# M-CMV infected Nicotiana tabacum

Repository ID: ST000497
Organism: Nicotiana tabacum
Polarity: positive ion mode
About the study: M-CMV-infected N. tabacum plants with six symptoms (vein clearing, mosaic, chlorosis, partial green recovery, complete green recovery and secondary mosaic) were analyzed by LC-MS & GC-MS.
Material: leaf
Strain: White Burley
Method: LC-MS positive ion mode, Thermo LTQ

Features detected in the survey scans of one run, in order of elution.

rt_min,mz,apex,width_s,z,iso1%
5.71,600.6,3.9e4,3,-,-
5.71,876.8,3.0e4,6,-,-
5.71,696.2,1.9e4,1,-,-
5.71,860.9,1.7e4,4,-,-
5.71,806.8,1.6e4,6,-,-
5.71,565.7,1.5e4,4,-,-
5.71,939.7,1.4e4,3,1,80
5.71,716.5,1.4e4,6,-,-
5.71,912.7,1.4e4,5,-,-
5.71,884.4,1.3e4,3,-,-
5.72,599.6,4.2e4,3,-,-
5.72,882.5,2.6e4,5,-,-
5.72,703.6,2.6e4,4,-,-
5.72,816.3,2.6e4,4,-,-
5.72,838.8,2.3e4,3,-,-
5.72,817.7,2.1e4,6,1,75
5.72,640.6,1.8e4,3,-,-
5.72,645.8,1.7e4,7,-,-
5.72,900.1,1.7e4,3,-,-
5.72,983.1,1.6e4,4,-,-
5.72,867.7,1.4e4,3,-,-
5.72,631.6,1.4e4,2,-,-
5.72,184.2,1.4e4,5,-,-
5.72,655.9,1.3e4,8,-,-
5.73,334.1,4.9e4,2,-,-
5.73,612.5,2.2e4,8,-,-
5.73,921.8,2.1e4,6,-,-
5.73,764.1,2.0e4,4,-,-
5.73,928.0,1.6e4,8,-,-
5.73,690.7,1.3e4,7,-,-
5.73,303.4,5.9e4,1,-,-
5.73,567.8,5.5e4,2,-,-
5.73,822.1,5.3e4,2,-,-
5.73,317.3,5.1e4,3,1,35
5.73,351.5,4.9e4,2,-,-
5.73,854.1,3.4e4,4,-,-
5.73,932.0,2.8e4,5,-,-
5.73,569.7,2.6e4,2,1,53
5.73,335.3,2.5e4,2,-,-
5.73,906.9,2.5e4,2,-,-
5.73,918.0,2.5e4,3,-,-
5.73,863.7,2.1e4,6,1,85
5.73,216.5,1.9e4,3,-,-
5.73,878.0,1.9e4,5,-,-
5.73,319.6,1.8e4,2,-,-
5.73,239.2,1.7e4,10,-,-
5.73,923.9,1.6e4,9,-,-
5.73,691.3,1.6e4,5,-,-
5.73,987.5,1.5e4,3,-,-
5.73,999.7,1.3e4,8,-,-
5.73,359.9,1.3e4,3,-,-
5.73,233.1,1.3e4,7,-,-
5.73,740.3,1.3e4,7,-,-
5.74,827.7,7.1e4,3,-,-
5.74,970.2,4.9e4,3,1,38
5.74,706.9,3.3e4,18,-,-
5.74,835.8,2.6e4,4,1,84
5.74,447.6,2.4e4,3,-,-
5.74,861.8,2.0e4,5,-,-
5.74,448.4,1.9e4,3,-,-
5.74,855.6,1.8e4,8,1,77
5.74,866.2,1.5e4,3,-,-
5.74,756.6,1.4e4,17,-,-
5.74,725.1,1.3e4,4,-,-
5.75,191.2,1.4e4,5,-,-
5.76,785.7,6.8e4,3,-,-
5.76,969.4,3.1e4,6,-,-
5.76,782.6,2.3e4,6,-,-
5.76,101.1,2.0e4,7,-,-
5.76,745.6,1.9e4,4,-,-
5.76,891.9,1.7e4,7,-,-
5.76,776.7,1.3e4,7,-,-
5.76,611.6,1.3e4,5,-,-
5.76,881.3,6.9e4,15,1,38
5.76,634.1,5.4e4,2,-,-
5.76,599.0,2.4e4,5,-,-
5.76,879.1,2.3e4,5,-,-
5.76,947.9,2.2e4,3,-,-
5.76,838.5,2.1e4,4,-,-
5.76,749.7,1.9e4,3,-,-
5.76,922.7,1.8e4,6,-,-
5.76,837.8,1.6e4,12,-,-
5.76,919.4,1.5e4,4,-,-
5.76,847.8,1.5e4,3,-,-
5.76,971.6,1.5e4,4,-,-
5.76,807.7,1.4e4,6,-,-
5.76,945.6,1.4e4,4,-,-
5.76,752.7,1.4e4,3,-,-
5.76,840.1,1.3e4,4,-,-
5.76,934.5,1.3e4,2,-,-
5.77,681.2,6.7e4,3,-,-
5.77,614.4,4.5e4,7,-,-
5.77,489.0,4.1e4,2,-,-
5.77,949.3,3.3e4,3,1,89
5.77,568.6,3.3e4,3,-,-
5.77,948.6,3.1e4,3,-,-
5.77,812.7,2.9e4,6,-,-
5.77,677.8,2.7e4,3,-,-
5.77,997.9,2.4e4,3,1,77
5.77,551.5,2.3e4,3,-,-
5.77,902.2,2.1e4,4,-,-
5.77,796.5,1.8e4,4,-,-
5.77,313.3,1.7e4,6,-,-
5.77,676.8,1.6e4,6,-,-
5.77,803.2,1.5e4,5,-,-
5.77,299.4,1.4e4,3,-,-
5.77,989.8,1.3e4,7,-,-
5.78,705.8,6.1e4,6,-,-
5.78,295.0,3.9e4,19,-,-
5.78,631.1,3.3e4,3,-,-
5.78,781.3,3.0e4,4,-,-
5.78,751.0,2.5e4,2,-,-
5.78,918.8,2.4e4,7,-,-
5.78,679.6,2.4e4,2,-,-
5.78,707.8,2.2e4,6,1,45
5.78,192.3,2.0e4,9,-,-
5.78,607.8,1.8e4,11,-,-
5.78,843.7,1.7e4,3,-,-
5.78,296.4,1.6e4,2,-,-
5.78,696.3,1.6e4,7,-,-
5.78,748.7,1.5e4,8,-,-
5.78,232.2,1.4e4,19,-,-
5.78,742.7,1.3e4,4,-,-
5.78,626.8,1.3e4,7,-,-
5.78,952.9,1.8e4,8,-,-
5.78,369.4,1.8e4,3,-,-
5.78,624.7,1.6e4,6,-,-
5.78,980.9,1.5e4,7,-,-
5.78,967.7,1.4e4,9,-,-
5.78,927.7,1.4e4,3,-,-
5.78,955.2,1.3e4,5,-,-
5.79,822.7,6.0e4,6,-,-
5.79,973.8,5.0e4,4,1,84
5.79,879.5,3.9e4,4,-,-
5.79,828.8,3.9e4,7,-,-
5.79,906.3,3.1e4,2,-,-
5.79,767.0,2.9e4,5,-,-
5.79,400.3,2.9e4,3,-,-
5.79,234.2,2.6e4,11,-,-
5.79,859.5,2.3e4,3,-,-
5.79,877.7,2.3e4,4,-,-
5.79,623.7,2.1e4,13,-,-
5.79,968.1,1.9e4,4,-,-
5.79,861.6,1.9e4,2,-,-
5.79,852.6,1.8e4,6,-,-
5.79,316.4,1.6e4,11,-,-
5.79,270.4,1.6e4,3,-,-
5.79,899.8,1.6e4,4,-,-
5.79,755.8,1.5e4,4,-,-
5.79,187.1,1.5e4,10,-,-
5.79,869.7,1.4e4,4,-,-
5.79,884.1,1.3e4,3,-,-
5.80,242.4,2.9e4,3,-,-
5.80,287.3,1.9e4,5,-,-
5.80,917.3,1.7e4,4,-,-
5.81,584.6,4.6e4,4,-,-
5.81,409.4,1.4e4,4,-,-
5.81,762.8,1.3e4,3,-,-
5.81,585.5,7.0e4,3,1,36
5.81,609.6,4.7e4,2,-,-
5.81,893.1,3.7e4,4,-,-
5.81,823.9,3.3e4,4,-,-
5.81,379.4,2.7e4,4,1,38
5.81,597.8,2.2e4,3,-,-
5.81,615.7,2.2e4,3,-,-
5.81,758.5,2.0e4,2,-,-
5.81,619.7,1.9e4,8,-,-
5.81,118.8,1.8e4,5,-,-
5.81,835.7,1.5e4,9,-,-
5.82,904.0,6.4e4,14,-,-
5.82,374.3,4.4e4,3,1,33
5.82,524.6,4.2e4,3,-,-
5.82,340.6,2.7e4,2,-,-
5.82,969.7,2.5e4,2,-,-
5.82,820.2,2.1e4,5,-,-
5.82,546.5,2.0e4,3,-,-
5.82,977.7,2.0e4,6,-,-
5.82,695.8,1.7e4,4,-,-
5.82,592.2,1.7e4,1,1,58
5.83,831.9,4.1e4,3,-,-
5.83,855.8,1.3e4,2,-,-
5.83,848.8,4.7e4,10,1,67
5.83,782.0,3.1e4,8,-,-
5.83,852.9,2.3e4,3,-,-
5.83,929.9,2.2e4,13,-,-
5.83,924.8,1.7e4,11,-,-
5.83,624.0,1.5e4,3,-,-
5.83,395.3,1.5e4,7,-,-
5.83,964.5,1.4e4,6,-,-
5.84,970.0,2.0e4,3,-,-
5.84,900.8,1.6e4,7,-,-
5.84,783.4,1.4e4,8,-,-
5.84,616.6,1.3e4,3,-,-
5.84,917.9,1.3e4,4,-,-
5.85,935.9,6.3e4,6,-,-
5.85,408.2,5.2e4,2,-,-
5.85,826.6,3.9e4,8,-,-
5.85,825.7,1.9e4,9,-,-
5.85,878.6,1.7e4,10,-,-
5.85,844.5,1.6e4,9,-,-
